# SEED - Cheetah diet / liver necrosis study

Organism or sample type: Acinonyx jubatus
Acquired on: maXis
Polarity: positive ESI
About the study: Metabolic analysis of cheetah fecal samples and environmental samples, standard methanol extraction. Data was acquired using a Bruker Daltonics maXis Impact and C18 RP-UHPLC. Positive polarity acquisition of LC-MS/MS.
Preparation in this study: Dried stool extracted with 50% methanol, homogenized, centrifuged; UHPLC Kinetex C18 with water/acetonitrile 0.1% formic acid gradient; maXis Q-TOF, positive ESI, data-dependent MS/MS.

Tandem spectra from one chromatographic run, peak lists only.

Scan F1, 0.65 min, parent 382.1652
84.9602 : 6
138.0210 : 5
156.0330 : 10
174.0436 : 9
184.0281 : 100
185.0311 : 8
202.0387 : 100
203.0418 : 6
220.0494 : 38
283.0957 : 15
301.1065 : 5

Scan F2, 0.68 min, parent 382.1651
84.9605 : 7
150.0577 : 7
156.0307 : 10
166.0613 : 10
174.0425 : 9
184.0282 : 91
185.0320 : 7
202.0385 : 100
203.0424 : 9
220.0511 : 43
255.1067 : 8
279.1357 : 6
283.0988 : 16
301.1163 : 7

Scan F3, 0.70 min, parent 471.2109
132.0657 : 16
195.0773 : 54
196.0824 : 9
223.0713 : 100
224.0720 : 11
294.1425 : 8
322.1349 : 11

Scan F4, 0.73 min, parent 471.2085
132.0657 : 20
195.0766 : 57
196.0773 : 4
223.0715 : 100
224.0760 : 11
294.1449 : 10
322.1426 : 5
323.1485 : 5

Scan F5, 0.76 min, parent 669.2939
159.0804 : 5
186.0748 : 4
204.0993 : 10
214.0838 : 9
232.0937 : 27
276.1535 : 9
299.1727 : 7
327.1636 : 9
345.1815 : 8
507.2279 : 5
622.0282 : 100
623.0222 : 11

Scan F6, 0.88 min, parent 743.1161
105.0705 : 15
122.0557 : 4
122.0971 : 18
622.0290 : 100
623.0323 : 12
644.0084 : 12

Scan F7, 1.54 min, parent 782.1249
144.0807 : 100
145.0839 : 10
161.1080 : 20
622.0295 : 20

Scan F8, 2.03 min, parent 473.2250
116.0706 : 13
161.0676 : 6
166.0464 : 9
195.0761 : 100
196.0793 : 14
213.0870 : 5
223.0715 : 97
224.0713 : 13
294.1416 : 22
322.1399 : 11

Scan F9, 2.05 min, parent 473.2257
116.0698 : 11
195.0774 : 59
196.0806 : 9
223.0714 : 100
224.0764 : 9
294.1444 : 11
322.1397 : 7

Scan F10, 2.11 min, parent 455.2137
116.0706 : 12
166.0507 : 4
195.0767 : 57
196.0811 : 5
223.0714 : 100
224.0732 : 13
294.1434 : 10
322.1383 : 6

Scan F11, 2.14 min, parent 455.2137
116.0704 : 12
195.0763 : 78
196.0804 : 10
223.0714 : 100
224.0738 : 14
294.1440 : 9
322.1404 : 6

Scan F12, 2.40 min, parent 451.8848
82.0639 : 5
110.0721 : 5
116.0699 : 10
128.0699 : 5
129.1012 : 6
166.0515 : 8
195.0759 : 82
196.0779 : 9
223.0711 : 100
224.0770 : 5
294.1454 : 5
322.1393 : 7
323.0949 : 5
381.2268 : 7

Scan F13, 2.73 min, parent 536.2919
70.0652 : 8
86.0952 : 9
110.0704 : 8
143.0823 : 9
155.1190 : 15
173.0927 : 8
183.1135 : 18
200.1394 : 100
201.1425 : 16
212.1045 : 10
218.1509 : 8
228.1340 : 43
229.1357 : 9
230.1168 : 9

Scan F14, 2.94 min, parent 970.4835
309.0975 : 14
569.2386 : 11
586.2485 : 16
628.3007 : 11
682.3170 : 17
685.3237 : 13
699.3309 : 53
700.3333 : 25
770.4106 : 13
781.3682 : 19
782.3859 : 11
798.3982 : 100
799.4056 : 39
970.4800 : 32

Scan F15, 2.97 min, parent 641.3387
127.0857 : 14
136.0749 : 8
173.0914 : 9
206.1183 : 18
216.1005 : 9
217.1545 : 18
234.1142 : 19
235.1442 : 19
236.1486 : 8
244.0984 : 16
261.1233 : 100
262.1259 : 16
360.1920 : 19
477.2704 : 8

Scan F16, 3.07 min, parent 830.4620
215.1396 : 69
302.1703 : 58
311.1711 : 40
329.1820 : 38
398.2038 : 41
412.2191 : 69
416.2148 : 34
430.2302 : 44
501.3057 : 35
511.2849 : 74
529.2977 : 56
598.3230 : 51
616.3294 : 100
830.4587 : 83

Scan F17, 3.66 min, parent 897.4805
129.1032 : 10
173.0903 : 11
189.0861 : 13
235.1247 : 12
395.2017 : 8
423.1979 : 30
481.2538 : 8
494.2725 : 15
522.2668 : 53
523.2648 : 21
669.3375 : 55
670.3401 : 15
709.4015 : 13
897.4837 : 100

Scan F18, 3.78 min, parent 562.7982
70.0652 : 16
127.0481 : 4
169.1322 : 4
172.0698 : 11
183.1483 : 10
186.1237 : 6
211.1434 : 6
214.1162 : 8
215.1382 : 100
216.1396 : 16
241.0909 : 5
259.1004 : 4
370.1333 : 5
442.1927 : 5

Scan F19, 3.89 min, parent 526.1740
369.1676 : 7
387.1835 : 6
405.1906 : 11
423.2035 : 6
485.1500 : 51
486.1507 : 16
487.1459 : 7
503.1582 : 100
504.1644 : 24
505.1582 : 14
521.1691 : 6

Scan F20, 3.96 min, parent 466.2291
285.1566 : 16
286.1595 : 4
343.1619 : 17
344.1689 : 100
345.1721 : 14

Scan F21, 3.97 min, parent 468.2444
110.0706 : 4
271.1410 : 5
285.1569 : 23
343.1612 : 20
344.1701 : 100
345.1728 : 24
468.2427 : 8

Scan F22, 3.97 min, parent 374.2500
85.0276 : 20
93.0686 : 12
97.0630 : 14
107.0844 : 12
109.1002 : 13
111.0789 : 11
127.1102 : 36
135.1148 : 55
144.1001 : 20
153.1260 : 37
171.1382 : 14
188.0714 : 21
297.1629 : 21
374.2516 : 100

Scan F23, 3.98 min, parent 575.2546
70.0653 : 15
72.0799 : 5
115.0483 : 8
116.0671 : 8
130.0619 : 5
159.0893 : 14
177.0586 : 5
187.0847 : 9
188.0672 : 13
205.0935 : 20
246.1203 : 14
274.1167 : 7
302.1468 : 100
303.1413 : 17

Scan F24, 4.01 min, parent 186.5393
84.9590 : 6
118.0380 : 6
119.0491 : 5
138.0012 : 5
147.0087 : 33
152.0607 : 18
153.0696 : 7
156.0134 : 24
165.0178 : 45
165.0668 : 4
174.0232 : 100
175.0315 : 7
181.0637 : 14
183.0269 : 16

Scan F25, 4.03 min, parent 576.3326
116.0698 : 17
120.0784 : 100
121.0853 : 17
153.0160 : 24
195.0263 : 15
201.1231 : 14
229.1544 : 13
235.1052 : 19
255.0652 : 17
330.1788 : 57
331.1790 : 14
348.1881 : 31
433.2755 : 14
437.1254 : 13

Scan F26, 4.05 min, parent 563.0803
137.0591 : 12
149.0213 : 32
153.0169 : 100
162.0662 : 11
163.0738 : 17
167.0322 : 25
195.0274 : 53
257.0424 : 33
379.1163 : 13
407.1075 : 16
435.1068 : 14
437.1177 : 61
438.1233 : 16
465.1137 : 15

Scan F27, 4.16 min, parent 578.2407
126.0207 : 70
159.1156 : 31
199.1479 : 20
209.1320 : 23
215.1777 : 20
227.1423 : 21
309.2556 : 77
319.2379 : 47
337.2517 : 100
338.2529 : 23
355.2592 : 80
462.2626 : 67
463.2654 : 31
480.2713 : 100

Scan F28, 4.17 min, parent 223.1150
126.0244 : 34
127.0315 : 19
145.0876 : 9
152.0026 : 9
170.0732 : 26
173.0807 : 15
174.0894 : 100
175.0918 : 15
185.0950 : 7
188.1054 : 13
202.1211 : 91
203.1239 : 10
205.0524 : 11
220.0786 : 18

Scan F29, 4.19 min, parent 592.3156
343.1625 : 100
344.1659 : 26
345.1698 : 5
466.2294 : 7
467.2366 : 6
592.3158 : 7

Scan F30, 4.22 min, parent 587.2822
343.1627 : 100
344.1659 : 16
464.2144 : 5
465.2211 : 4
466.2292 : 5
467.2374 : 4

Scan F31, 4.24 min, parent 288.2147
85.0282 : 100
144.1030 : 9
165.0878 : 6
166.0852 : 23
181.0945 : 6
215.1170 : 8
228.1403 : 5
229.1428 : 7

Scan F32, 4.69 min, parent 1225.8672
355.2626 : 79
356.2663 : 22
373.2736 : 100
374.2766 : 25
391.2841 : 17
392.2881 : 6
799.5699 : 4
817.5844 : 8

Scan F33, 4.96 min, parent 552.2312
355.2631 : 11
395.2275 : 67
396.2296 : 16
408.2927 : 14
411.2242 : 13
413.2376 : 100
414.2401 : 21
426.3023 : 11
431.2477 : 44
432.2509 : 11
493.1932 : 82
494.1963 : 19
511.2023 : 51
512.2052 : 13

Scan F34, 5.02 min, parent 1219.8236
335.2349 : 9
353.2476 : 49
354.2508 : 10
371.2600 : 24
372.2643 : 7
373.2745 : 5
389.2697 : 78
390.2688 : 20
395.2490 : 7
407.2791 : 100
408.2844 : 26
430.2685 : 5
813.5504 : 7
814.5588 : 6

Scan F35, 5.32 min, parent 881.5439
337.2535 : 4
339.2684 : 5
355.2634 : 100
356.2666 : 27
357.2786 : 53
358.2823 : 14
373.2737 : 73
374.2773 : 20
391.2835 : 4

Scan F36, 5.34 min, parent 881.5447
337.2529 : 5
339.2677 : 4
355.2636 : 100
356.2668 : 22
357.2791 : 52
358.2827 : 14
373.2737 : 63
374.2764 : 18

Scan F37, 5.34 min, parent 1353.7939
355.2636 : 53
356.2669 : 14
357.2788 : 60
358.2828 : 14
373.2745 : 100
374.2763 : 31
375.2887 : 11
391.2851 : 13
765.5683 : 5
783.5753 : 17
784.5784 : 8
801.5839 : 15
802.5922 : 7
881.5399 : 8

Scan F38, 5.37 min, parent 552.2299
395.2257 : 55
396.2280 : 21
413.2384 : 100
414.2402 : 26
431.2474 : 41
432.2515 : 13
449.2582 : 11
493.1942 : 82
494.1982 : 22
511.2032 : 98
512.2064 : 34
529.2137 : 82
530.2136 : 18
547.2266 : 23

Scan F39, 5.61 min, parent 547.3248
149.1341 : 4
413.2716 : 7
449.2559 : 6
465.2524 : 10
467.2689 : 5
516.2911 : 4
544.3622 : 32
545.3076 : 8
545.3634 : 20
547.3230 : 100

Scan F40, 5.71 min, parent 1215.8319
823.5404 : 100
824.5438 : 51
825.5463 : 15

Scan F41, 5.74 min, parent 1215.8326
435.2494 : 10
819.5098 : 45
820.5132 : 48
821.5234 : 100
822.5270 : 50
823.5352 : 29
824.5396 : 11
825.5282 : 13
826.5309 : 6

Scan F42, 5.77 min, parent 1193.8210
413.2669 : 100
414.2704 : 27
605.3968 : 4
803.5427 : 14
804.5464 : 8

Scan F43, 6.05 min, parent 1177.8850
339.2686 : 5
357.2794 : 100
358.2829 : 26
375.2899 : 21
376.2934 : 6
785.5931 : 21
786.5964 : 11

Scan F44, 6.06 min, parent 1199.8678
415.2827 : 100
416.2859 : 26
417.2891 : 4
433.2930 : 14
807.5749 : 21
808.5781 : 12

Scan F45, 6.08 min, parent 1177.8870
339.2687 : 15
357.2794 : 100
358.2826 : 60
359.2858 : 8
375.2898 : 40
376.2930 : 11
393.3002 : 5
767.5824 : 7
785.5933 : 28
786.5967 : 17
787.6006 : 5

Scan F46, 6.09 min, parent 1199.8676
415.2825 : 100
416.2860 : 26
417.2892 : 4
433.2931 : 14
807.5748 : 20
808.5781 : 10

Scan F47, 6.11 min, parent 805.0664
357.2795 : 26
358.2827 : 7
413.2667 : 60
414.2701 : 16
415.2823 : 100
416.2858 : 20
433.2934 : 14
608.4190 : 5

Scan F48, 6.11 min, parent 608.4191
357.2795 : 100
358.2826 : 30
402.2596 : 7
410.2569 : 6
411.2657 : 7
413.2396 : 6
429.2323 : 20
431.2475 : 23
432.2516 : 7
447.2437 : 25
448.2465 : 6
449.2588 : 27
450.2609 : 9
467.2676 : 11

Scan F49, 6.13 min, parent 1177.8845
339.2700 : 6
357.2792 : 100
358.2827 : 26
375.2892 : 17
785.5940 : 9
786.5969 : 6

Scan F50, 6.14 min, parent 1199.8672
413.2667 : 54
414.2706 : 16
415.2823 : 100
416.2850 : 25
417.2878 : 4
433.2939 : 13
807.5729 : 15
808.5797 : 7

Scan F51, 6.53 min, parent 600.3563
559.3311 : 25
560.3342 : 9
577.3411 : 100
578.3474 : 35
579.3450 : 5
595.3524 : 31
596.3546 : 11

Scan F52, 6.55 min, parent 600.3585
498.3631 : 6
559.3311 : 39
560.3371 : 8
577.3412 : 100
578.3432 : 48
595.3525 : 52
596.3620 : 13

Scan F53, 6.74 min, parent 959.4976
880.2618 : 5
959.4955 : 100

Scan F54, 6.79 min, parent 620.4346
125.9903 : 6
331.9531 : 10
351.9634 : 8
353.9558 : 5
393.9707 : 19
413.9805 : 12
415.9725 : 10
455.9854 : 18
457.9858 : 8
475.9958 : 12
477.9892 : 35
540.0078 : 100
541.0090 : 11
558.0186 : 25

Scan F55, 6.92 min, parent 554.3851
120.0797 : 35
121.1067 : 6
135.1184 : 6
180.1022 : 100
181.1082 : 11
213.1677 : 7
215.1759 : 6
231.1737 : 8
262.1418 : 13
321.2585 : 22
339.2680 : 24
340.2734 : 15
518.3602 : 35
519.3670 : 16

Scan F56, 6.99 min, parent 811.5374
811.5391 : 100

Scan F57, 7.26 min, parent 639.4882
241.9915 : 4
283.2691 : 7
321.2112 : 22
339.2211 : 78
340.2236 : 14
341.2332 : 5
345.2341 : 4
357.1730 : 4
357.2325 : 100
358.2358 : 20
375.2423 : 43
376.2440 : 9
639.4860 : 27

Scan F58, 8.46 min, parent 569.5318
75.0273 : 4
113.0780 : 8
131.0871 : 4
283.2862 : 4
311.2913 : 6
312.3280 : 5
313.2926 : 5
317.2549 : 6
331.3094 : 4
551.5199 : 10
552.5277 : 4
566.6368 : 5
569.5331 : 100

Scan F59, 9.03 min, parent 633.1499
207.0301 : 2
223.0638 : 6
224.0608 : 2
225.0508 : 2
286.0094 : 2
287.0050 : 4
299.0587 : 3
301.0598 : 2
355.0688 : 6
356.0707 : 6
357.0688 : 7
373.0986 : 2
431.0860 : 3
633.1494 : 100

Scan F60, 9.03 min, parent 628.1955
223.0641 : 42
224.0621 : 10
225.0441 : 15
266.9983 : 10
281.0518 : 16
285.0089 : 37
299.0616 : 24
355.0695 : 100
356.0700 : 36
357.0686 : 17
359.0276 : 24
371.0994 : 15
372.1022 : 10
429.0915 : 11

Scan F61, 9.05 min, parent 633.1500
223.0631 : 7
224.0639 : 2
225.0598 : 3
285.0089 : 5
287.0055 : 3
299.0572 : 3
300.0630 : 3
301.0596 : 3
355.0692 : 5
356.0733 : 7
357.0682 : 11
358.0703 : 3
373.1022 : 3
633.1495 : 100

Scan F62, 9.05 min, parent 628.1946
73.0470 : 11
223.0637 : 47
224.0635 : 9
225.0443 : 21
266.9989 : 16
281.0522 : 15
285.0098 : 39
299.0613 : 41
300.0627 : 12
355.0699 : 100
356.0721 : 35
357.0675 : 23
359.0302 : 19
371.1009 : 17

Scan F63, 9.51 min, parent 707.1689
223.0618 : 3
224.0648 : 2
299.0621 : 2
300.0636 : 2
301.0605 : 3
342.0168 : 2
355.0705 : 4
356.0687 : 4
357.0663 : 4
358.0727 : 3
359.0297 : 2
361.0273 : 2
373.1008 : 2
707.1685 : 100

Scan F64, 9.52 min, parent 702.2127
223.0634 : 42
225.0476 : 16
267.0009 : 11
281.0539 : 12
285.0100 : 17
299.0613 : 35
341.0186 : 13
355.0695 : 100
356.0706 : 33
357.0671 : 19
359.0304 : 30
360.0272 : 13
371.1018 : 24
429.0908 : 22

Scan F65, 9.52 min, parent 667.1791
149.0438 : 32
221.0852 : 23
225.0416 : 41
239.0939 : 43
285.0108 : 45
299.0567 : 19
311.2934 : 82
341.0185 : 76
342.0178 : 16
355.0687 : 50
359.0280 : 100
360.0273 : 35
361.0250 : 31
429.0886 : 48

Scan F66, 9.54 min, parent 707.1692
223.0641 : 5
224.0645 : 3
285.0084 : 3
299.0630 : 3
300.0600 : 2
301.0604 : 3
355.0689 : 6
356.0716 : 5
357.0681 : 7
358.0678 : 2
373.0952 : 3
429.0880 : 2
431.0859 : 2
707.1691 : 100

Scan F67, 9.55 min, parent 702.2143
223.0639 : 52
224.0644 : 13
225.0443 : 19
281.0529 : 16
285.0094 : 20
299.0626 : 58
300.0640 : 12
341.0165 : 21
355.0700 : 100
356.0696 : 43
357.0661 : 24
359.0289 : 35
371.0999 : 28
429.0898 : 27

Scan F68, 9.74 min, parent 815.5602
815.5586 : 100

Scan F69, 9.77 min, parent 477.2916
147.1160 : 5
184.8892 : 8
253.0433 : 100
254.0452 : 11
271.0582 : 10
309.1041 : 56
310.1086 : 15
327.1147 : 11
365.1706 : 20
366.1698 : 11

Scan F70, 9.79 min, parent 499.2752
284.8134 : 5
369.2665 : 6
455.3147 : 7
497.2681 : 6
497.3747 : 8
499.2726 : 100

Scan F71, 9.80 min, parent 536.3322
253.0419 : 28
281.2934 : 12
282.2798 : 100
283.2828 : 22
299.3062 : 24
300.3077 : 8
309.1042 : 29
318.7866 : 7
327.1187 : 5
336.8042 : 6
363.7856 : 8
365.1662 : 37
421.2283 : 7
499.2805 : 15

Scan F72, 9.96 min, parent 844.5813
157.1019 : 5
284.8127 : 4
587.5512 : 5
844.5819 : 100

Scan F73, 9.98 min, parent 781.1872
223.0635 : 5
285.0083 : 5
299.0635 : 6
300.0627 : 4
301.0594 : 5
355.0706 : 14
356.0695 : 11
357.0685 : 14
358.0660 : 4
359.0255 : 4
360.0288 : 4
361.0264 : 4
431.0865 : 4
781.1872 : 100

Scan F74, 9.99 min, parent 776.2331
223.0628 : 26
281.0498 : 18
285.0096 : 21
299.0620 : 43
300.0627 : 12
341.0189 : 21
355.0701 : 100
356.0722 : 29
357.0694 : 21
359.0289 : 36
371.1006 : 39
372.1010 : 15
429.0880 : 24
430.0848 : 16

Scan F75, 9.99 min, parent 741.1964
149.0441 : 38
167.0550 : 28
221.0855 : 17
225.0428 : 23
239.0941 : 34
281.0516 : 51
299.0623 : 100
300.0634 : 24
301.0604 : 20
341.0181 : 24
355.0700 : 22
359.0287 : 59
360.0285 : 23
415.0370 : 27

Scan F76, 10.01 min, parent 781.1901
223.0651 : 6
285.0107 : 6
287.0064 : 4
299.0623 : 8
300.0625 : 5
301.0636 : 6
355.0699 : 14
356.0706 : 8
357.0684 : 12
358.0696 : 4
359.0287 : 4
360.0332 : 4
361.0274 : 4
781.1878 : 100

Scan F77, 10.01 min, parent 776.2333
223.0627 : 32
225.0453 : 10
281.0492 : 12
285.0100 : 15
299.0618 : 36
341.0211 : 13
355.0704 : 100
356.0713 : 36
357.0687 : 18
359.0290 : 23
371.1023 : 26
372.0990 : 10
429.0888 : 19
430.0901 : 11

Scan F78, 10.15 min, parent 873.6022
190.9019 : 5
587.5544 : 6
588.5559 : 7
873.6060 : 100

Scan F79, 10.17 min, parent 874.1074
873.4999 : 3
873.6033 : 100
873.9427 : 3
874.1066 : 99
874.6030 : 54

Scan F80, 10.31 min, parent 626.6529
190.9009 : 9
191.9064 : 5
355.0735 : 6
475.9913 : 7
476.9997 : 5
477.9890 : 7
478.9902 : 5
541.0036 : 19
542.0156 : 21
559.0170 : 5
622.0370 : 7
623.0317 : 100
624.0333 : 56
625.0404 : 7

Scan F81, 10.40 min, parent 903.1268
344.7738 : 4
903.1252 : 100

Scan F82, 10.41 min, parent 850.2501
223.0641 : 26
281.0510 : 14
285.0099 : 12
299.0648 : 22
355.0691 : 100
356.0695 : 39
357.0676 : 23
359.0281 : 53
371.1010 : 40
372.1036 : 16
373.0966 : 11
429.0862 : 25
445.1184 : 15
446.1226 : 13

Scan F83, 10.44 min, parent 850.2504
223.0629 : 20
281.0503 : 17
285.0096 : 15
299.0627 : 29
341.0191 : 15
355.0699 : 100
356.0711 : 30
357.0692 : 17
359.0294 : 25
360.0302 : 9
371.1007 : 39
372.1024 : 14
429.0875 : 25
445.1229 : 9

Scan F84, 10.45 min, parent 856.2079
299.0622 : 9
301.0590 : 11
355.0672 : 20
356.0712 : 26
357.0685 : 37
358.0703 : 17
359.0314 : 8
361.0273 : 11
371.1008 : 9
372.1022 : 10
373.0959 : 11
374.0992 : 8
431.0907 : 11
856.2075 : 100

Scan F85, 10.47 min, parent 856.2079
190.9024 : 8
223.0656 : 12
285.0051 : 8
300.0622 : 10
301.0603 : 10
355.0725 : 22
356.0715 : 17
357.0693 : 26
358.0734 : 14
359.0263 : 11
361.0346 : 9
373.0929 : 11
374.1018 : 9
856.2012 : 100

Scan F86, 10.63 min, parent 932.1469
190.9083 : 9
621.4153 : 7
932.1448 : 100

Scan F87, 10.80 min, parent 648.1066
587.5491 : 5
648.1078 : 100

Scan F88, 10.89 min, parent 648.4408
311.1241 : 2
648.4396 : 100

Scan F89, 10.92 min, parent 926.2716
223.0631 : 18
285.0103 : 12
299.0631 : 29
341.0180 : 15
355.0699 : 100
356.0710 : 41
357.0677 : 23
359.0269 : 36
360.0311 : 13
371.1013 : 41
372.1026 : 17
429.0887 : 35
430.0892 : 13
445.1182 : 15

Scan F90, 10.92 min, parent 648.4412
167.1275 : 4
184.1343 : 4
242.2835 : 4
421.2343 : 4
438.3024 : 4
505.3264 : 4
621.4163 : 4
648.4412 : 100

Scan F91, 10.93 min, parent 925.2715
223.0652 : 21
281.0519 : 16
285.0084 : 18
299.0625 : 26
341.0170 : 12
355.0702 : 100
356.0710 : 29
357.0671 : 21
359.0276 : 27
371.1006 : 40
372.1025 : 15
429.0876 : 29
430.0867 : 14
922.0198 : 11
